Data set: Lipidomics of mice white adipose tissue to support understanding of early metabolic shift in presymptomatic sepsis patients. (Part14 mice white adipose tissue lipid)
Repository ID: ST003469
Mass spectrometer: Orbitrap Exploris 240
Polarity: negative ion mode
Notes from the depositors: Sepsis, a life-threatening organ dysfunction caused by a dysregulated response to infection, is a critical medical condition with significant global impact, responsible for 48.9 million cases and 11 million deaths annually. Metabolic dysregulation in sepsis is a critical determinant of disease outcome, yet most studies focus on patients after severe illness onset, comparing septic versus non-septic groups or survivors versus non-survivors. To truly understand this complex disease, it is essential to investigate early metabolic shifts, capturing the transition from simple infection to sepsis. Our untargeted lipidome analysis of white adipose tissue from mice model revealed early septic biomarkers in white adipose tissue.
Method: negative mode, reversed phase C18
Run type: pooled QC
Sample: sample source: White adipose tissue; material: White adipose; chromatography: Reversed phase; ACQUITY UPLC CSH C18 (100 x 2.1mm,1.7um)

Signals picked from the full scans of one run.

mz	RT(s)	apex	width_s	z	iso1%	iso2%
1437.202	853	3.6e5	8	-	-	-
315.058	853	3.5e5	3	-	-	-
728.108	853	3.1e5	16	-	-	-
1389.313	854	3.2e6	5	1	121	-
1099.272	854	2.6e6	3	1	93	94
1348.323	854	1.9e6	5	1	101	76
1413.147	854	1.8e6	5	1	130	-
1321.121	854	1.4e6	3	-	-	-
951.233	854	1.3e6	5	1	95	71
729.177	854	9.0e5	9	1	60	48
1375.244	854	7.5e5	4	1	97	-
951.163	854	7.4e5	5	1	41	-
678.604	854	6.3e5	3	-	-	-
727.107	854	3.8e5	14	-	-	-
1490.085	854	3.7e5	12	-	-	-
1443.186	854	3.6e5	8	-	-	-
535.135	854	3.3e5	3	-	-	-
1296.126	854	3.1e5	17	-	-	-
1337.266	855	3.1e6	3	-	-	-
445.084	855	2.1e6	4	1	29	-
1131.262	855	1.9e6	4	1	52	31
1129.263	855	1.6e6	4	1	91	-
1418.150	855	7.6e5	12	-	-	-
1039.216	855	6.1e5	8	1	102	64
995.664	855	5.8e5	3	-	-	-
1473.124	855	5.1e5	11	-	-	-
817.157	855	5.1e5	18	-	-	-
1352.320	855	9.3e5	6	1	79	66
818.158	855	4.5e5	14	-	-	-
509.120	855	4.0e5	3	-	-	-
1213.256	855	3.1e5	3	-	-	-
927.677	856	9.6e5	5	1	70	-
1410.215	856	8.3e5	8	1	133	-
1432.121	856	5.7e5	20	1	81	-
1444.250	857	1.1e6	6	1	120	92
872.683	857	9.4e5	4	1	69	-
1325.203	857	8.2e5	7	-	-	-
888.669	857	5.5e5	6	1	70	-
1243.242	857	3.9e5	9	1	97	94
597.100	857	3.3e5	12	-	-	-
